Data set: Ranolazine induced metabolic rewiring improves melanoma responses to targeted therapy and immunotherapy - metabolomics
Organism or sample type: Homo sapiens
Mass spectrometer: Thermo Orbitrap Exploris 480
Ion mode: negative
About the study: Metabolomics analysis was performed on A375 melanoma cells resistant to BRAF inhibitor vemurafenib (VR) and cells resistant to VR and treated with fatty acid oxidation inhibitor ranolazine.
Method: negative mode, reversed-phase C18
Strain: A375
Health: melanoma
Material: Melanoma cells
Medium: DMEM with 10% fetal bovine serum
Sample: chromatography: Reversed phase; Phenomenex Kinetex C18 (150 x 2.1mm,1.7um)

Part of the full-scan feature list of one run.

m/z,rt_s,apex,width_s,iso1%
746.513,26,1.1e5,1,-
766.540,26,1.0e5,1,52
835.534,26,1.0e5,1,77
760.513,26,8.9e4,1,45
786.529,26,7.2e4,1,48
775.550,26,6.8e4,2,58
883.534,26,6.7e4,1,68
834.529,26,6.5e4,1,-
716.524,26,6.2e4,2,68
176.970,26,6.0e4,26,-
819.518,26,5.8e4,1,43
744.556,26,5.6e4,1,49
750.546,26,5.5e4,2,54
764.524,26,5.2e4,2,48
773.534,26,5.2e4,2,-
121.030,26,2.4e5,7,-
145.963,26,1.7e5,3,-
129.092,26,1.2e5,26,-
127.040,28,7.2e4,3,-
127.001,28,2.6e5,4,-
173.046,30,9.6e4,16,-
115.051,30,3.1e5,6,-
127.001,30,2.6e5,1,-
112.986,30,1.4e5,4,-
117.929,31,9.2e4,4,-
194.906,31,2.2e5,2,-
157.087,31,1.7e5,23,-
87.009,31,2.0e5,2,-
216.854,31,1.1e5,2,-
342.044,31,2.5e5,4,14
96.970,31,1.5e5,6,-
419.988,32,6.9e5,1,17
504.943,32,3.5e5,4,13
510.921,32,6.0e4,3,-
270.933,32,5.6e4,3,-
549.952,32,5.0e4,1,-
527.971,32,5.1e5,3,-
403.009,32,2.3e5,2,14
240.051,32,2.3e5,4,-
534.448,32,2.0e5,2,-
522.434,32,1.8e5,2,-
268.943,32,1.7e5,3,-
598.902,32,1.2e5,4,-
599.900,32,1.2e5,4,51
438.914,32,1.0e5,2,-
608.912,32,7.3e4,2,42
539.879,32,6.9e4,3,-
543.965,32,6.4e4,3,-
607.914,32,6.2e4,3,-
429.471,32,5.7e4,3,-
601.009,32,5.7e4,3,-
584.887,32,5.1e4,3,-
89.024,32,5.3e5,2,-
101.024,32,3.7e5,8,-
621.929,32,2.8e5,3,-
562.906,32,2.6e5,3,30
371.538,32,2.3e5,3,24
522.934,32,2.0e5,3,59
622.927,32,1.9e5,3,56
263.475,32,1.7e5,4,-
533.948,32,1.5e5,2,-
251.962,32,1.3e5,3,-
134.047,32,1.2e5,4,-
301.475,32,9.4e4,4,-
542.445,32,8.3e4,3,-
440.985,32,6.6e4,2,88
827.058,32,5.4e4,3,-
587.979,32,5.0e4,3,-
506.055,33,6.7e5,2,20
489.076,33,2.9e5,2,-
115.040,33,2.6e5,6,-
121.030,33,2.6e5,6,-
488.045,33,2.5e5,2,17
360.971,33,2.3e5,3,-
561.908,33,2.0e5,3,-
353.004,33,1.6e5,4,-
87.045,33,1.5e5,18,-
471.066,33,1.3e5,2,-
660.059,33,1.1e5,2,-
278.952,33,7.8e4,2,-
511.420,33,7.0e4,2,-
521.943,33,6.6e4,3,-
91.030,33,5.4e4,12,-
115.051,33,4.0e5,5,-
418.030,33,2.8e5,3,15
113.024,33,2.7e5,4,-
289.445,33,2.6e5,5,-
175.025,33,1.9e5,4,-
113.036,33,1.9e5,15,-
158.939,33,1.0e5,2,-
377.034,33,8.7e4,2,-
432.971,33,7.8e4,2,-
294.467,33,7.3e4,4,-
325.065,33,6.7e4,2,-
426.854,33,6.5e4,3,-
585.885,33,5.5e4,3,-
528.974,33,5.3e4,2,-
290.945,33,5.1e4,2,-
75.009,33,7.1e5,5,-
166.975,33,5.7e5,1,-
68.014,33,3.1e5,5,-
216.051,33,2.3e5,3,-
401.051,33,2.3e5,3,-
323.029,33,1.4e5,5,-
418.955,33,9.4e4,3,-
450.449,33,9.1e4,2,-
215.982,33,7.9e4,2,-
298.954,33,7.9e4,3,-
232.939,33,7.7e4,2,-
172.062,33,7.4e4,5,-
193.024,33,6.8e4,2,-
845.984,33,6.4e4,3,-
437.000,33,5.4e4,3,-
289.010,33,5.5e5,3,23
69.009,33,1.5e5,28,-
742.068,33,1.5e5,3,27
109.041,33,1.4e5,12,-
256.902,33,1.2e5,3,-
532.962,33,1.1e5,4,-
310.531,33,1.1e5,3,-
206.968,33,1.1e5,2,-
127.040,33,9.8e4,7,-
498.956,33,9.3e4,3,-
401.016,33,8.0e4,4,-
208.974,33,8.0e4,3,-
583.991,33,7.8e4,1,75
271.473,33,7.0e4,2,-
691.982,33,6.4e4,3,-
286.478,33,6.0e4,3,-
615.049,33,5.9e4,2,-
256.972,33,5.2e4,4,-
285.073,34,6.3e5,6,-
288.448,34,6.1e5,4,-
268.445,34,2.6e5,4,-
252.486,34,2.2e5,3,-
129.092,34,1.5e5,5,-
304.079,34,1.1e5,4,-
531.098,34,1.0e5,2,-
308.956,34,9.5e4,3,-
183.996,34,9.0e4,4,-
497.937,34,8.5e4,4,-
292.945,34,8.1e4,2,-
587.030,34,7.9e4,2,-
318.528,34,6.9e4,2,-
668.954,34,6.7e4,1,-
248.935,34,6.6e4,2,-
510.429,34,5.9e4,2,-
422.087,34,5.8e4,3,-
308.978,34,6.5e5,3,-
370.979,34,6.0e5,3,-
67.342,34,4.8e5,4,-
192.018,34,4.3e5,4,-
159.528,34,4.2e5,4,-
288.947,34,4.0e5,4,12
266.900,34,4.0e5,2,-
377.013,34,3.3e5,2,-
368.999,34,2.9e5,4,-
352.968,34,2.9e5,2,-
628.056,34,2.7e5,2,16
273.966,34,2.4e5,2,-
306.961,34,2.2e5,3,-
264.943,34,2.1e5,2,-
550.025,34,2.0e5,2,-
247.057,34,2.0e5,4,-
611.145,34,1.9e5,3,-
285.911,34,1.8e5,2,-
232.010,34,1.8e5,2,-
85.004,34,1.7e5,13,-
421.064,34,1.6e5,2,-
336.973,34,1.4e5,4,-
143.071,34,1.4e5,15,-
577.903,34,1.3e5,4,-
541.946,34,1.2e5,1,-
524.981,34,1.0e5,3,-
290.968,34,9.9e4,2,-
498.935,34,9.6e4,4,33
319.007,34,9.5e4,3,-
257.980,34,8.9e4,4,-
338.066,34,8.8e4,2,-
360.034,34,8.4e4,4,-
473.081,34,7.7e4,2,-
514.119,34,7.2e4,1,-
67.453,34,7.1e4,3,-
452.995,34,7.0e4,4,-
128.527,34,7.0e4,3,-
289.961,34,7.0e4,4,-
450.947,34,6.7e4,1,-
175.999,34,5.6e4,2,-
706.000,34,5.3e4,2,-
268.916,34,5.6e5,1,-
305.069,34,3.6e5,3,27
171.103,34,2.1e5,13,-
211.001,34,2.0e5,4,-
240.977,34,1.9e5,4,-
717.024,34,1.8e5,2,-
693.997,34,1.7e5,2,-
248.974,34,1.3e5,2,-
246.939,34,1.3e5,3,-
490.060,34,1.2e5,2,-
588.075,34,1.1e5,4,-
193.969,34,9.9e4,3,-
229.047,34,9.7e4,4,-
120.981,34,9.2e4,3,-
359.002,34,9.0e4,2,-
396.022,34,8.7e4,2,-
418.990,34,7.5e4,3,-
445.015,34,7.4e4,2,-
483.982,34,6.9e4,3,-
403.990,34,5.0e4,3,-
74.025,34,3.6e5,6,-
354.984,34,3.6e5,4,-
266.958,34,1.9e5,2,-
72.009,34,1.8e5,11,-
282.020,34,1.6e5,3,-
656.075,34,7.8e4,3,-
458.948,34,7.2e4,1,-
264.952,35,3.7e5,5,-
329.439,35,1.9e5,1,-
318.424,35,1.7e5,2,-
101.061,35,1.5e5,12,-
317.925,35,1.3e5,1,-
602.920,35,8.8e4,2,-
158.925,35,3.5e5,1,-
418.039,35,3.2e5,2,-
579.954,35,2.6e5,3,-
329.938,35,2.2e5,3,-
252.491,35,1.9e5,5,-
99.020,35,1.6e5,16,-
211.032,35,1.5e5,3,-
604.071,35,1.4e5,4,-
815.001,35,7.1e4,1,-
98.956,35,6.7e4,2,-
401.060,35,4.9e5,2,-
427.026,35,4.7e5,6,22
436.966,35,4.5e5,3,-
580.938,35,4.3e5,2,-
372.994,35,2.1e5,3,-
103.004,35,1.7e5,11,-
116.035,35,1.4e5,10,-
136.052,35,1.2e5,1,-
535.037,35,1.0e5,2,-
92.025,35,9.8e4,8,-
125.036,35,9.4e4,1,-
648.002,35,8.2e4,1,-
519.041,35,7.5e4,1,-
537.978,35,5.9e4,3,-
619.960,36,1.8e5,3,-
604.969,36,1.7e5,2,-
677.931,36,1.2e5,1,-
189.052,36,9.0e4,1,-
503.959,36,6.1e5,3,-
303.012,36,2.7e5,1,-
632.920,36,2.1e5,2,-
500.972,36,1.9e5,3,-
678.915,36,1.6e5,2,-
704.051,36,3.2e5,3,-
304.087,36,3.1e5,2,-
289.033,36,2.8e5,4,-
534.943,36,2.7e5,2,-
601.936,36,2.4e5,2,-
711.117,36,1.3e5,2,-
625.948,36,1.2e5,2,-
98.967,36,1.0e5,2,-
525.942,36,9.3e4,3,-
701.942,36,5.1e5,3,-
230.991,36,3.6e5,2,-
135.895,36,2.9e5,4,-
380.939,36,2.8e5,3,-
454.976,36,2.6e5,3,-
757.862,36,1.7e5,3,-
137.892,36,1.4e5,1,-
147.030,37,6.8e5,3,-
684.831,37,3.4e5,2,-
267.971,37,2.2e5,2,-
286.843,37,1.6e5,3,-
294.928,37,6.0e5,2,-
88.040,37,4.4e5,3,-
87.009,37,4.3e5,6,-
333.059,37,3.9e5,3,-
72.993,37,2.3e5,4,-
659.885,37,1.7e5,4,-
387.010,37,1.2e5,2,-
114.020,37,6.9e5,3,-
130.051,37,6.0e5,3,-
586.854,37,5.9e5,2,-
268.983,37,5.7e5,3,-
404.054,37,3.3e5,1,-
85.029,37,2.8e5,3,-
326.989,37,2.6e5,3,-
392.905,37,2.4e5,2,-
189.052,37,2.3e5,1,-
230.007,37,2.2e5,2,-
178.884,37,2.2e5,3,-
284.978,37,2.2e5,3,-
512.823,37,1.8e5,2,-
371.015,37,1.6e5,3,-
319.044,37,1.4e5,4,-
758.860,37,1.4e5,3,-
203.067,37,1.4e5,2,-
129.019,37,4.0e5,3,-
447.818,37,3.7e5,2,-
176.045,37,3.6e5,3,-
71.014,37,3.6e5,3,-
156.030,37,3.4e5,3,-
406.076,37,2.3e5,2,-
142.975,37,1.9e5,2,-
189.864,37,1.6e5,3,-
103.015,37,1.2e5,31,-
769.920,38,6.3e5,1,-
145.014,38,5.9e5,2,-
446.820,38,3.5e5,2,-
316.012,38,2.7e5,1,-
88.988,38,2.6e5,2,-
242.080,38,2.5e5,2,-
231.062,38,2.2e5,3,-
228.064,38,2.0e5,2,-
203.087,38,1.6e5,3,-
102.056,38,6.3e5,3,-
220.033,38,4.7e5,1,-
170.046,38,2.5e5,2,-
287.841,38,1.9e5,3,-
167.834,38,6.3e5,1,-
80.975,38,4.5e5,4,-
214.049,38,4.3e5,2,-
110.985,38,2.7e5,1,-
161.046,38,2.6e5,3,-
508.718,39,6.6e5,1,-
206.002,39,4.3e5,1,-
108.902,39,6.8e5,1,-
296.822,39,5.0e5,1,-
148.980,39,5.8e5,1,-
236.931,39,3.1e5,1,-
466.880,40,6.7e5,1,-
244.898,40,6.4e5,1,-
310.906,40,5.9e5,1,-
398.875,40,5.2e5,1,-
464.883,40,5.1e5,1,-
400.890,40,4.6e5,1,-
174.931,40,4.4e5,1,-
181.966,40,3.5e5,2,-
176.928,40,2.4e5,1,-
184.960,40,7.1e5,1,-
225.062,40,7.1e5,4,-
570.931,40,6.8e5,1,-
75.009,40,6.2e5,2,-
396.046,40,6.1e5,1,-
246.960,40,5.7e5,2,-
432.043,40,4.9e5,1,-
200.973,40,4.9e5,2,-
392.909,40,4.8e5,1,-
572.928,40,4.4e5,1,-
98.025,40,4.1e5,2,-
514.047,40,3.9e5,1,-
504.923,40,3.6e5,1,-
586.926,40,3.5e5,1,-
418.951,40,3.5e5,2,-
115.040,40,3.4e5,6,-
260.910,40,3.3e5,1,-
436.915,40,3.3e5,1,-
312.903,40,3.2e5,1,-
556.915,40,3.2e5,1,-
424.935,40,3.1e5,1,-
644.903,40,2.9e5,1,-
726.906,40,2.7e5,1,-
296.953,40,2.2e5,1,-
71.014,40,2.1e5,5,-
500.031,40,2.1e5,1,-
518.917,40,2.0e5,2,-
282.057,40,1.8e5,1,-
712.890,40,1.7e5,1,-
350.945,40,6.9e5,4,-
666.950,40,6.4e5,1,-
652.934,40,6.1e5,2,-
498.957,40,6.0e5,3,-
514.969,40,5.8e5,3,-
610.988,40,4.9e5,4,-
460.959,40,4.7e5,3,-
596.972,40,4.0e5,3,-
378.956,40,4.0e5,3,-
654.931,40,3.9e5,1,-
528.947,40,3.7e5,3,-
408.904,40,3.6e5,1,-
514.951,40,3.6e5,4,-
242.080,40,3.4e5,2,-
200.955,40,3.3e5,2,-
668.946,40,3.3e5,2,-
734.937,40,3.0e5,2,-
609.995,40,2.9e5,3,-
446.943,40,2.6e5,3,-
364.940,40,2.5e5,4,-
572.911,40,2.3e5,1,-
710.893,40,2.2e5,1,-
186.957,40,2.0e5,1,-
638.918,40,1.8e5,1,-
586.905,40,1.8e5,1,-
380.935,40,1.7e5,2,-
228.064,40,1.6e5,2,-
402.938,40,1.4e5,2,-
154.062,40,4.0e5,1,-
662.963,40,3.7e5,3,-
